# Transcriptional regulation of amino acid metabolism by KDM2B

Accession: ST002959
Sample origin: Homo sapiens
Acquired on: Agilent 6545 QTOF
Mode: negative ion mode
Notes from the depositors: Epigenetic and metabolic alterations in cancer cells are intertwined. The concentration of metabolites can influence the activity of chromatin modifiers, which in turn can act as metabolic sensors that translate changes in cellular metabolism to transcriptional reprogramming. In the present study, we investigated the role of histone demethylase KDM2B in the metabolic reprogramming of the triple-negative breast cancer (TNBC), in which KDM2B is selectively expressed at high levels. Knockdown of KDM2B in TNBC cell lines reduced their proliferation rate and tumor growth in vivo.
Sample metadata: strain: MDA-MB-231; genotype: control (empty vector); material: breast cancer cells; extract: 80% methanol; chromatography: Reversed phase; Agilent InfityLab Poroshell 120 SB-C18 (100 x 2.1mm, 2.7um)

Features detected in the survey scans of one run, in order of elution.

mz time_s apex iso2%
639.068 856 4.2e4 -
428.999 856 6.2e4 -
287.223 857 1.0e5 -
451.039 857 9.4e4 -
433.011 857 9.2e4 -
509.005 857 7.2e4 -
595.022 857 6.2e4 -
163.039 857 6.1e4 -
607.061 857 5.5e4 -
392.998 857 7.8e4 -
617.026 857 6.0e4 -
314.988 857 4.1e4 -
325.009 858 3.5e4 -
351.048 858 5.2e4 -
139.000 858 3.9e4 -
453.287 859 1.0e5 -
567.008 859 9.7e4 -
416.998 859 9.2e4 -
331.213 859 3.8e4 -
238.995 859 3.5e4 -
533.042 859 1.2e5 -
643.043 859 9.1e4 -
629.026 859 9.1e4 -
481.011 859 7.8e4 -
609.020 859 5.9e4 -
164.835 859 4.3e4 -
201.149 860 1.9e5 -
227.165 860 5.5e4 -
259.192 860 4.6e4 -
555.007 861 1.7e5 -
447.135 861 1.3e5 -
405.017 861 1.1e5 -
333.081 861 5.6e4 -
374.989 861 5.4e4 -
161.044 861 5.3e4 -
633.037 862 1.1e5 -
451.002 862 1.0e5 -
513.036 862 9.0e4 -
395.244 862 8.1e4 -
351.009 862 6.8e4 -
301.122 862 6.5e4 -
507.027 862 6.2e4 -
394.058 862 3.5e4 -
533.007 862 1.1e5 -
481.031 862 8.1e4 -
577.012 862 8.0e4 -
647.014 862 7.7e4 -
507.008 862 6.9e4 -
641.025 862 4.0e4 -
575.015 863 6.4e4 -
257.006 863 3.8e4 -
324.991 863 3.7e4 -
253.010 863 3.5e4 -
545.042 864 8.7e4 -
615.009 864 8.7e4 -
396.991 864 6.1e4 -
179.014 864 1.9e5 -
357.229 864 5.8e4 -
327.164 865 1.4e5 -
283.192 865 6.4e4 -
385.011 865 5.8e4 -
689.025 865 3.7e4 -
390.240 866 1.0e5 -
449.005 866 7.4e4 -
395.013 866 5.7e4 -
376.985 866 4.6e4 -
621.037 866 4.6e4 -
677.025 866 4.2e4 -
649.033 866 4.1e4 -
362.988 866 4.0e4 -
296.617 866 3.7e4 -
453.287 866 1.9e5 -
285.207 866 1.2e5 -
529.011 866 8.8e4 -
625.053 866 6.4e4 -
635.015 866 5.5e4 -
331.249 866 4.4e4 -
241.145 867 5.9e4 -
365.005 867 4.3e4 -
293.069 867 5.1e4 -
229.181 868 5.1e4 -
653.046 868 4.4e4 -
535.002 869 1.1e5 -
511.021 869 9.7e4 -
102.955 869 9.2e4 -
475.001 869 7.2e4 -
160.975 869 5.5e4 -
377.004 869 4.5e4 -
641.024 869 3.5e4 -
601.031 869 1.7e5 -
587.014 869 1.6e5 -
533.042 869 1.2e5 -
563.033 869 1.2e5 -
615.048 869 1.1e5 -
543.027 869 7.0e4 -
458.990 869 6.4e4 -
381.018 869 6.1e4 -
444.993 869 5.7e4 -
657.061 869 4.6e4 -
651.028 870 1.0e5 -
667.022 870 4.1e4 -
432.992 870 7.2e4 -
481.011 870 7.1e4 -
671.036 870 5.6e4 -
363.007 870 4.2e4 -
513.018 871 8.9e4 -
329.197 871 8.4e4 -
661.032 871 8.1e4 -
509.005 871 7.9e4 -
535.022 871 7.5e4 -
639.028 871 4.4e4 -
703.041 871 4.1e4 -
289.087 871 1.4e5 -
581.024 871 9.7e4 -
433.011 871 7.8e4 -
351.182 871 5.3e4 -
407.078 872 1.4e5 -
679.021 872 6.9e4 -
541.012 872 6.9e4 -
653.004 872 3.7e4 -
229.144 873 5.1e4 -
454.100 874 9.6e4 -
529.011 874 8.9e4 -
535.002 874 8.4e4 -
595.042 874 7.9e4 -
675.050 874 7.3e4 -
384.992 874 5.3e4 -
673.032 874 5.2e4 -
361.011 874 4.7e4 -
146.011 874 4.2e4 -
713.046 874 3.7e4 -
455.097 874 1.8e5 -
417.059 874 1.6e5 -
411.089 874 8.0e4 -
613.032 874 7.3e4 -
627.050 874 5.3e4 -
619.021 875 1.5e5 -
573.000 875 8.5e4 -
665.044 875 8.2e4 -
477.017 875 7.3e4 -
507.026 875 6.7e4 -
333.081 875 6.4e4 -
238.072 875 4.2e4 -
116.034 875 1.3e5 -
301.202 875 1.2e5 -
599.016 875 8.0e4 -
693.039 875 6.8e4 -
255.196 875 5.1e4 -
335.073 875 4.7e4 -
625.010 875 4.6e4 -
489.017 876 6.6e4 -
607.021 876 6.5e4 -
603.008 876 5.7e4 -
278.058 876 3.8e4 -
707.054 876 3.6e4 -
605.004 876 9.2e4 -
497.006 876 7.5e4 -
589.032 876 6.9e4 -
623.035 876 5.5e4 -
464.303 876 5.5e4 -
341.179 877 1.8e5 -
513.018 877 7.5e4 -
315.182 877 6.3e4 -
394.296 877 5.8e4 -
282.982 878 7.5e4 -
311.223 878 5.1e4 -
346.995 878 3.9e4 -
561.018 878 7.3e4 -
162.982 878 6.0e4 -
238.995 878 3.7e4 -
406.995 879 5.2e4 -
164.835 879 3.8e4 -
622.996 879 3.7e4 -
173.027 880 1.6e5 -
501.037 880 8.3e4 -
439.120 880 3.9e4 -
639.027 880 3.8e4 -
445.011 881 6.7e4 -
647.056 881 6.5e4 -
431.014 881 5.4e4 -
313.239 882 1.0e5 -
161.045 882 5.2e4 -
423.240 882 5.1e4 -
416.999 882 7.5e4 -
507.007 882 7.0e4 -
353.136 882 5.7e4 -
411.007 882 5.3e4 -
659.015 882 4.4e4 -
287.223 883 9.3e4 -
397.109 883 5.0e4 -
370.995 883 4.5e4 -
238.037 883 4.2e4 -
407.013 883 4.0e4 -
727.021 883 3.5e4 -
509.005 883 7.2e4 -
430.995 883 6.6e4 -
396.991 883 4.8e4 -
637.012 884 9.7e4 -
287.122 884 2.8e5 -
533.042 884 8.6e4 -
